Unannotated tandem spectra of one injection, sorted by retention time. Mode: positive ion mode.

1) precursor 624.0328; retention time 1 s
   mass/charge      Rel. Int.
      393.9696              3
      413.9755              2
      455.9872              2
      475.9912              3
      477.9875              6
      540.0048             12
      558.0134              5
      622.0289            100
      624.0322              3

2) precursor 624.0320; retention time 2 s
   mass/charge      Rel. Int.
      393.9695              3
      413.9770              2
      455.9857              2
      475.9923              3
      477.9874              5
      540.0044             10
      558.0153              4
      622.0281            100
      624.0304              2

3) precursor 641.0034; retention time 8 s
   mass/charge      Rel. Int.
      228.7816             43
      233.9733             41
      287.9456             44
      318.0010             45
      345.1807             40
      370.0202             46
      393.9911             44
      420.5025             38
      439.9027             39
      472.8694             40
      502.8724             39
      582.0233             42
      602.0141            100
      622.0203             39

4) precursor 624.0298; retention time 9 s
   mass/charge      Rel. Int.
      331.9517              2
      393.9682              4
      415.9721              2
      455.9861              3
      475.9934              3
      477.9879              7
      540.0044             15
      558.0137              5
      622.0286            100
      624.0334              3

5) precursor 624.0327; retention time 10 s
   mass/charge      Rel. Int.
      393.9721              3
      415.9721              2
      455.9873              4
      475.9911              3
      477.9872              6
      540.0051             12
      541.0061              2
      558.0133              5
      622.0278            100
      624.0331              2

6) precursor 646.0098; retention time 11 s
   mass/charge      Rel. Int.
      169.8803             11
      252.9815             11
      352.8586              9
      363.0627             10
      394.9114             12
      414.8935              9
      418.9736              9
      438.4722             10
      464.5065             11
      467.8539             11
      467.9099             11
      478.3991             11
      602.9155             10
      644.0130            100

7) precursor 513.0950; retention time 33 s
   mass/charge      Rel. Int.
      130.0495             54
      131.0467             33
      136.0603             38
      137.0461             32
      140.0135             47
      177.0337            100
      190.0169             97
      206.0106             83
      208.0260             66
      231.0399             43
      237.9846             47
      281.0229             81
      384.0488             28
      438.0604             83

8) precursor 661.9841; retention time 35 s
   mass/charge      Rel. Int.
      130.0525             18
      177.0338             31
      185.0477             16
      231.0414             22
      261.1282             18
      293.0957             18
      325.0941             19
      357.0887             21
      437.1543             77
      438.1490             24
      491.1544             19
      548.1904             16
      566.1920            100
      567.1999             22

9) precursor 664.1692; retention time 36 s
   mass/charge      Rel. Int.
      177.0314             25
      231.0398             16
      293.0955             40
      437.1509            100
      438.1541             23
      439.1453             24
      504.1696             12
      535.1339             23
      548.1697             18
      566.1948             83
      567.2006             29
      568.1904             20
      622.0287             22
      664.1727             29

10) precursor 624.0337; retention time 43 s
   mass/charge      Rel. Int.
      393.9706              3
      415.9727              3
      455.9891              4
      475.9918              4
      477.9896              5
      540.0049             11
      558.0166              5
      622.0293            100

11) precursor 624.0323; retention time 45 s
   mass/charge      Rel. Int.
      331.9503              2
      393.9704              4
      413.9720              3
      415.9730              3
      455.9872              4
      475.9930              3
      477.9890              6
      540.0058             13
      558.0149              4
      622.0295            100
      624.0302              3

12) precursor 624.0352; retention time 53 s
   mass/charge      Rel. Int.
      393.9730              2
      413.9743              3
      455.9880              3
      475.9941              3
      477.9874              4
      540.0052             12
      558.0124              4
      622.0292            100
      624.0292              3

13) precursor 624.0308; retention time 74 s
   mass/charge      Rel. Int.
      393.9698              3
      413.9768              2
      415.9713              2
      455.9859              2
      475.9934              3
      477.9888              6
      540.0052             13
      541.0106              3
      558.0148              5
      622.0284            100
      624.0317              3

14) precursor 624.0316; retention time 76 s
   mass/charge      Rel. Int.
      331.9518              2
      393.9693              3
      455.9839              3
      475.9926              3
      477.9881              5
      540.0046             13
      541.0070              2
      558.0143              5
      622.0285            100
      624.0317              3

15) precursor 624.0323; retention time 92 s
   mass/charge      Rel. Int.
      393.9682              3
      415.9694              2
      455.9856              3
      475.9915              3
      477.9887              4
      540.0040             12
      558.0159              5
      622.0283            100
      624.0308              2

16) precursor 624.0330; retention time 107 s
   mass/charge      Rel. Int.
      393.9688              3
      475.9932              3
      477.9889              5
      540.0049             12
      558.0142              4
      622.0286            100
      624.0322              3

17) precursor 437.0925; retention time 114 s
   mass/charge      Rel. Int.
      136.0733             12
      138.0608              7
      156.0790             10
      162.0525              9
      202.0212              7
      204.9596              7
      230.0408            100
      231.0442             23
      246.0356              7
      247.0078              8
      271.9799              7
      282.0279              7
      401.1932              7
      411.0636              7

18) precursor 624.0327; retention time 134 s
   mass/charge      Rel. Int.
      393.9694              3
      413.9759              2
      455.9861              3
      475.9933              4
      477.9901              5
      540.0052             11
      541.0065              2
      558.0153              5
      622.0280            100
      624.0324              2

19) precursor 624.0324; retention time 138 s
   mass/charge      Rel. Int.
      393.9705              2
      415.9719              2
      455.9862              2
      475.9917              2
      477.9875              5
      540.0043             15
      558.0151              4
      622.0282            100
      624.0315              3

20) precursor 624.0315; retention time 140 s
   mass/charge      Rel. Int.
      393.9690              3
      413.9757              2
      415.9701              2
      455.9864              3
      475.9921              3
      477.9876              5
      540.0038             15
      558.0161              4
      622.0285            100
      624.0321              3

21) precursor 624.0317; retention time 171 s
   mass/charge      Rel. Int.
      393.9701              3
      413.9757              2
      455.9867              3
      475.9916              4
      477.9882              5
      540.0058             11
      558.0164              4
      622.0290            100
      624.0306              3

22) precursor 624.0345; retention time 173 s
   mass/charge      Rel. Int.
      393.9695              3
      413.9763              2
      455.9863              3
      475.9930              3
      477.9882              5
      540.0049             12
      558.0152              5
      622.0284            100
      624.0312              3

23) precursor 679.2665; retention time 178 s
   mass/charge      Rel. Int.
      138.0536             23
      203.0776             13
      205.0963             14
      230.0736             19
      264.0980             12
      328.1560             16
      418.7047             12
      429.1909             13
      456.9155             13
      471.6541             12
      477.5463             14
      622.0273            100
      660.3392             14
      664.3161             14

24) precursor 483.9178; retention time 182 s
   mass/charge      Rel. Int.
      129.1012            100
      130.0900             27
      147.1119             44
      187.1062             28
      233.0763             26
      234.1431             60
      283.1382             39
      298.1370             39
      302.1315             45
      333.2103             29
      389.1619             31
      396.2227             27
      414.2390             68
      482.2767             31

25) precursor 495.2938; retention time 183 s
   mass/charge      Rel. Int.
      100.0711             23
      169.1324             23
      188.1059             25
      196.0354             20
      199.0760             21
      213.0821             20
      217.0761             27
      231.0775             22
      290.1330             25
      320.0619             25
      452.2402             21
      467.2661             25
      493.2769             23
      495.2910            100

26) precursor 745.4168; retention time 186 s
   mass/charge      Rel. Int.
      130.0462              9
      243.1337              7
      248.1230              7
      253.1626             17
      254.1678              8
      316.1275              6
      356.1128              6
      357.2051              8
      382.2108              7
      399.2318              9
      511.2575              6
      571.3413              7
      617.3571             10
      745.4138            100

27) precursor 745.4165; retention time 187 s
   mass/charge      Rel. Int.
      225.1239              6
      228.1720              7
      248.1299              7
      253.1669              8
      382.2010              6
      453.2741              5
      481.2803              7
      498.3073              5
      571.3464              6
      599.3541              5
      617.3569              5
      622.0176              6
      701.3995              6
      745.4183            100

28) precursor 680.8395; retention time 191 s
   mass/charge      Rel. Int.
      207.1193             14
      213.0870             17
      317.1085             15
      373.1201             14
      399.1361             16
      448.2278             14
      469.7544             13
      475.1531             14
      622.0273            100
      623.0284             15
      640.2446             15
      672.3448             14
      672.8423             31
      680.8491             23

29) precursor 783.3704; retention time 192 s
   mass/charge      Rel. Int.
      129.1032             37
      226.1175             59
      240.0984             30
      244.1446             30
      321.1579             27
      334.1079             30
      338.1872             38
      396.1869             31
      413.2180             35
      454.2181             27
      669.8257             32
      710.8374             28
      781.3743             23
      783.3643            100

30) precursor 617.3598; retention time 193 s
   mass/charge      Rel. Int.
      225.1201             10
      253.1659             20
      257.1604              7
      331.9547              7
      382.2094              8
      399.2333             25
      455.9913             10
      470.3036              9
      475.9926              9
      516.3132              7
      540.0035             17
      555.3553             13
      558.0169             10
      617.3596            100

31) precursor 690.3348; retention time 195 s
   mass/charge      Rel. Int.
      181.0516             19
      185.0962             18
      204.0870             20
      213.1227            100
      214.1295             25
      248.1007             21
      280.0739             18
      288.1483             22
      301.1151             18
      315.1535             20
      424.1902             28
      461.2394             19
      503.2117             19
      619.7590             25

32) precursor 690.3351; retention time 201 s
   mass/charge      Rel. Int.
      141.1057             14
      158.0923             15
      213.1221            100
      214.1220             23
      311.1094             18
      326.1931             15
      332.1572             16
      347.1223             26
      365.1323             14
      422.1856             21
      442.2065             23
      618.3130             16
      622.0218             21
      671.2725             17

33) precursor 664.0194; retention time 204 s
   mass/charge      Rel. Int.
      129.0998             33
      167.0363             16
      169.0927             17
      181.0581             22
      187.1441            100
      197.1263             16
      215.1388             14
      268.0684             16
      307.6674             15
      327.2058             25
      362.1115             17
      504.2660             20
      557.3040             20
      622.0331             54

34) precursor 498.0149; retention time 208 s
   mass/charge      Rel. Int.
      101.0722             14
      129.1007             24
      137.0818             14
      142.1245             13
      169.1367             14
      171.1117             20
      187.1417            100
      215.1364             17
      267.1088             12
      295.1461             17
      326.1657             14
      365.7068             15
      418.1952             12
      448.2278             14

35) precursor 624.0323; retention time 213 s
   mass/charge      Rel. Int.
      393.9684              3
      415.9716              2
      455.9879              2
      475.9923              3
      477.9884              5
      540.0039             12
      541.0056              2
      558.0152              4
      622.0287            100
      624.0322              3

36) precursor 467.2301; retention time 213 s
   mass/charge      Rel. Int.
      110.0686             23
      120.0794            100
      129.1030             55
      130.0845             54
      136.0778             22
      147.1092             39
      149.0592             23
      175.0880             21
      277.1275             29
      294.1800             46
      295.1761             49
      353.1391             21
      447.2128             26
      467.2281             45

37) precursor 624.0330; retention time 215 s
   mass/charge      Rel. Int.
      331.9532              2
      393.9697              3
      455.9856              3
      475.9944              3
      477.9872              5
      540.0056             11
      558.0182              4
      622.0291            100
      624.0336              2

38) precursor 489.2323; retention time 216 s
   mass/charge      Rel. Int.
      113.0713             18
      116.0668             21
      120.0813             22
      177.0464             19
      181.0969             22
      213.1256             20
      219.0646             19
      237.0929             21
      255.0997             23
      327.2031             19
      366.1609             22
      471.2231             25
      472.2214             22
      489.2329            100

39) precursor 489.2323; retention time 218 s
   mass/charge      Rel. Int.
       96.0442             27
      117.0745             24
      130.0609             29
      157.0929             32
      157.1298             35
      185.0960             25
      219.0651             32
      255.1034             33
      297.1115             32
      312.0535             25
      379.1195             24
      394.1667             25
      471.2245             30
      489.2318            100

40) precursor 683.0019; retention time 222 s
   mass/charge      Rel. Int.
      102.0530             15
      129.0990             41
      175.1185             15
      185.0892             17
      199.0686             17
      201.0867             14
      201.1206             14
      216.0944             14
      261.1558             19
      343.1983             13
      520.2643             13
      622.0280            100
      623.0253             14
      644.7864             24

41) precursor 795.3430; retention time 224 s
   mass/charge      Rel. Int.
      235.1072              8
      343.1649              8
      369.1518             10
      393.2299              8
      402.1656              9
      490.2427             12
      507.2648             16
      508.2692             10
      531.1577              7
      663.2660              9
      681.2949              9
      778.3187             12
      793.3695             12
      795.3384            100

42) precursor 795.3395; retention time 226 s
   mass/charge      Rel. Int.
      287.1465             14
      289.0877             17
      303.1288             15
      470.1945             16
      490.2398             13
      507.2707             36
      510.7538             13
      606.8560             13
      611.1633             15
      645.9731             13
      766.0090             13
      778.3212             25
      793.8371             13
      795.3383            100

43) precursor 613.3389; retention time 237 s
   mass/charge      Rel. Int.
      129.1011             15
      157.0935             18
      205.0964             11
      272.1761             10
      286.1310             10
      286.1403             10
      340.1449              9
      367.1624              8
      400.1735             10
      469.3060              9
      507.3995              9
      527.8606              9
      548.7401              9
      613.3397            100

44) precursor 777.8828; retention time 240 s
   mass/charge      Rel. Int.
      129.1015             37
      136.0802             22
      185.1234             24
      187.0704             36
      225.1239             24
      227.0646             83
      258.1103             38
      286.0999             23
      288.1155             34
      305.1154             24
      316.1159            100
      317.1153             40
      359.1775             26
      387.1493             34

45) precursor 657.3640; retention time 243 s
   mass/charge      Rel. Int.
      183.1107             10
      199.0959             11
      200.1318             10
      215.1420             10
      227.1056             10
      228.1335             15
      313.1220             10
      331.1887             10
      355.1642             10
      381.2099             10
      457.2264             10
      463.2485             11
      482.6968              9
      657.3637            100

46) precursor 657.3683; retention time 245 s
   mass/charge      Rel. Int.
      129.1004             18
      132.0820             14
      175.1170             15
      200.1363             49
      212.1099             19
      228.1298             24
      239.1148             17
      241.0783             16
      329.1055             15
      452.1878             15
      460.2657             17
      509.1673             14
      616.2781             15
      657.3625            100

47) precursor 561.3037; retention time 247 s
   mass/charge      Rel. Int.
      101.0700             21
      136.0754             21
      143.1165             39
      171.1128             55
      183.1520             24
      225.1245             24
      243.0812             20
      245.1204             19
      260.1045            100
      261.0896             40
      278.1150             54
      279.1134             22
      284.2002             26
      301.2204             26

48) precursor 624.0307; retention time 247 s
   mass/charge      Rel. Int.
      393.9684              3
      455.9874              3
      475.9930              3
      477.9868              5
      540.0046             12
      558.0153              4
      622.0286            100
      624.0333              3

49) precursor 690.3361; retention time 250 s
   mass/charge      Rel. Int.
      102.0551             18
      120.0795             15
      129.0991             16
      147.0764             17
      212.1393             23
      213.1226            100
      214.1253             15
      230.0780             15
      267.1082             19
      329.1180             20
      365.1821             15
      441.1270             18
      442.1850             17
      647.2037             30

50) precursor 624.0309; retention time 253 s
   mass/charge      Rel. Int.
      331.9520              2
      393.9684              3
      413.9741              2
      415.9728              2
      455.9872              3
      475.9933              4
      477.9872              5
      540.0047             14
      541.0067              2
      558.0161              4
      622.0289            100
      624.0301              3

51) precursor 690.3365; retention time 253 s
   mass/charge      Rel. Int.
      129.1004             11
      199.1828             11
      212.1100             10
      213.1224            100
      214.1234             15
      266.1017             15
      274.1407             11
      281.0925             14
      292.1404             11
      297.1193             11
      301.1155             14
      311.1029             19
      329.1105             16
      442.2024             14

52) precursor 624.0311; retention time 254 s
   mass/charge      Rel. Int.
      393.9684              3
      415.9712              3
      455.9865              2
      475.9933              2
      477.9893              4
      540.0050             10
      558.0156              4
      622.0292            100
      624.0303              3

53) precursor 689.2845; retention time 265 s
   mass/charge      Rel. Int.
      120.0789             22
      130.0491             21
      165.0950             21
      343.1613             48
      344.1699            100
      345.1756             30
      464.2253             22
      469.2499             38
      559.2337             23
      564.1923             29
      565.2949             26
      591.3163             53
      592.3197             22
      689.2826             77

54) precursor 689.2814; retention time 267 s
   mass/charge      Rel. Int.
      110.0683             18
      129.0998             23
      227.0973             14
      343.1600             56
      344.1726            100
      345.1707             36
      440.2175             14
      469.2535             27
      564.1973             30
      565.3018             26
      589.3025             18
      591.3128             28
      592.3217             16
      689.2802             80

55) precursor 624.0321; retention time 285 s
   mass/charge      Rel. Int.
      393.9697              3
      415.9703              2
      455.9826              3
      475.9943              3
      477.9893              6
      540.0054             12
      541.0073              2
      558.0159              5
      622.0291            100
      624.0368              2

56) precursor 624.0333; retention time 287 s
   mass/charge      Rel. Int.
      393.9693              3
      415.9700              2
      455.9888              3
      475.9897              2
      477.9872              3
      540.0037             11
      558.0164              5
      622.0278            100
      624.0314              2

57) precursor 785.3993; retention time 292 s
   mass/charge      Rel. Int.
      132.0831             37
      213.1228             45
      214.1110             20
      288.1357             46
      340.1118             17
      387.2013            100
      388.1979             26
      545.2947             34
      573.2876             50
      573.3398             19
      574.2837             39
      670.3405             19
      756.7066             20
      785.3942             36

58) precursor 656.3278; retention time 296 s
   mass/charge      Rel. Int.
      104.0524             39
      130.0497             32
      146.0618             35
      174.0585             46
      195.1140             30
      226.1546             27
      227.1030             31
      231.1123             43
      244.1619            100
      249.1227             30
      259.1042             32
      263.0941             31
      304.1068             33
      374.1308             38

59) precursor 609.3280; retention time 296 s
   mass/charge      Rel. Int.
      120.0798             30
      129.1032             41
      159.0783             26
      201.1203             24
      223.1514             25
      343.1705             26
      359.1573            100
      360.1100             24
      360.1609             55
      466.2294             66
      467.2438             68
      468.2477             33
      485.2563             36
      591.3037             27

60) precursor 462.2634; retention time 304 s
   mass/charge      Rel. Int.
      110.0719             72
      115.0869             62
      124.0793             71
      137.0632             92
      150.0594             62
      156.0724             96
      245.1423             65
      269.1907            100
      353.1929             67
      410.3134             82
      440.2204             75
      442.2479             74
      460.2743             64
      460.3433             76

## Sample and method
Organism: Mus musculus
Acquired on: maXis
Preparation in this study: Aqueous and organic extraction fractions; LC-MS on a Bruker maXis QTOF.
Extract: aqueous
Dataset: Mouse dataset
